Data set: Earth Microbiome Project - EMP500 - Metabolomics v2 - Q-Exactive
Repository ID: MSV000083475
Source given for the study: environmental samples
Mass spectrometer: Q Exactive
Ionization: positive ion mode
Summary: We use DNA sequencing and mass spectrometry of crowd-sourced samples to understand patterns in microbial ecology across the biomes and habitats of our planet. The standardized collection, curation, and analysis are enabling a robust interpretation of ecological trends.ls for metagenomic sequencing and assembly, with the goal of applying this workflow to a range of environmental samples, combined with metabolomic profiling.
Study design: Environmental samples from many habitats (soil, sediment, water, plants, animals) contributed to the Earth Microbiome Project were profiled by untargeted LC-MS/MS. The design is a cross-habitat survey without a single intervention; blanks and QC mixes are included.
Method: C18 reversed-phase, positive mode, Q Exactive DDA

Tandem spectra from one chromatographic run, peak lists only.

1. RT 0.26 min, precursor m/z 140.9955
mz        I
58.954    38
74.097    6
75.100    17
76.964    2
80.948    4
82.014    17
82.945    6
99.980    13
100.024   100
116.972   5
117.970   8
117.990   99
118.035   37
118.967   2
123.040   3
136.001   87

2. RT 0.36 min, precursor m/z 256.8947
mz        I
76.950    15
77.872    13
84.960    25
163.969   15
180.886   15
210.889   16
228.900   41
246.912   22
256.894   100

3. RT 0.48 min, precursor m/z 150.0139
mz        I
90.903    39
99.003    29
122.019   100
132.003   30
150.014   76

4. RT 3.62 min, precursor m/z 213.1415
mz        I
112.141   3
114.971   3
129.048   22
131.027   6
145.042   35
179.099   6
195.130   19
197.110   9
213.141   100

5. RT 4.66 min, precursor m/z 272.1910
mz        I
52.986    2
55.018    3
59.034    3
75.952    3
165.069   4
166.073   15
182.067   4
184.084   14
194.068   6
211.073   6
212.079   18
222.063   8
272.191   100

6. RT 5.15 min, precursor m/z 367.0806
mz        I
66.085    35
84.044    39
86.060    72
98.060    64
98.096    56
119.086   31
242.154   56
282.184   71
307.326   46
332.403   40
339.087   100
367.080   73

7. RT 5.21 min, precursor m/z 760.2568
mz        I
119.896   5
126.063   5
137.059   100
179.071   7
189.091   7
205.086   10
235.060   16
277.086   8
295.093   5
327.120   10
337.107   11
373.127   9

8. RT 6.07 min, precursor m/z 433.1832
mz        I
339.123   8
355.793   6
369.143   8
387.151   38
388.388   7
398.918   6
405.161   100
423.172   10

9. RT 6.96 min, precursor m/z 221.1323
mz        I
90.977    10
191.086   3
203.009   3
206.109   19
221.132   100

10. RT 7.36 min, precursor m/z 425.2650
mz        I
62.951    4
66.024    4
207.064   9
262.317   4
281.134   29
309.127   4
365.193   100
369.151   4
425.266   46

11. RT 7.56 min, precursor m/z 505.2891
mz        I
57.070    2
79.005    2
166.151   3
209.055   36
341.206   100
375.174   3
376.175   5
458.721   3
505.288   49

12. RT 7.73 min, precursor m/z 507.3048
mz        I
53.046    5
139.152   7
211.070   32
341.206   100
507.306   78

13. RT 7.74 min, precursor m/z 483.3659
mz        I
56.001    4
115.036   40
483.367   100

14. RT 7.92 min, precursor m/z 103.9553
mz        I
58.066    14
60.081    30
62.929    100

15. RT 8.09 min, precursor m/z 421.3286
mz        I
71.894    6
80.948    14
90.976    16
129.838   7
216.921   9
240.846   6
375.012   6
421.328   100

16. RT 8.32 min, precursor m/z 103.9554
mz        I
58.066    11
60.081    23
61.040    2
62.929    100

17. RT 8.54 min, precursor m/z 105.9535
mz        I
64.928    100
65.026    19
66.034    6
70.065    4

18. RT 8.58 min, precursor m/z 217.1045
mz        I
80.948    100
90.977    32
141.992   6
217.104   49

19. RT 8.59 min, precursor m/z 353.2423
mz        I
59.077    5
60.073    4
90.977    13
123.958   5
260.325   6
327.928   5
353.241   100

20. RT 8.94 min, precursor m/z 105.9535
mz        I
56.674    4
64.927    100
65.026    14
66.034    7

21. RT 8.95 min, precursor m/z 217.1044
mz        I
62.979    5
63.900    6
80.948    100
90.977    24
166.865   7
217.104   75

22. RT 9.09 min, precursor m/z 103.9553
mz        I
54.984    2
58.065    5
60.081    16
62.929    100

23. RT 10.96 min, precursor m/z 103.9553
mz        I
62.929    100
73.013    2
90.901    3

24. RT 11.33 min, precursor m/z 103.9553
mz        I
50.734    2
60.373    2
62.929    100
70.327    3
78.828    3
85.028    3

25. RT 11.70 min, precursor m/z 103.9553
mz        I
60.081    2
62.929    100

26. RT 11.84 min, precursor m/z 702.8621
mz        I
90.977    49
111.896   2
116.981   2
158.964   55
226.951   100
229.290   2
294.939   5
362.926   14
430.911   3
578.523   2
585.072   2

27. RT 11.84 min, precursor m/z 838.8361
mz        I
70.909    4
81.105    4
90.976    36
155.066   4
158.964   49
168.006   5
185.150   4
226.951   100
228.157   5
231.881   5
362.927   17
430.913   11
623.125   5

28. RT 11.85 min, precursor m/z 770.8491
mz        I
90.977    47
158.964   63
186.178   7
226.951   100
362.927   14

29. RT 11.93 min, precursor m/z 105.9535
mz        I
60.987    10
64.928    100
65.026    2
78.997    18
97.007    98
99.003    10

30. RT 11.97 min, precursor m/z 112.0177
mz        I
70.942    92
71.940    6
79.997    2
88.004    12
88.952    45
89.002    100
97.009    6
98.007    54
106.963   10
107.012   2
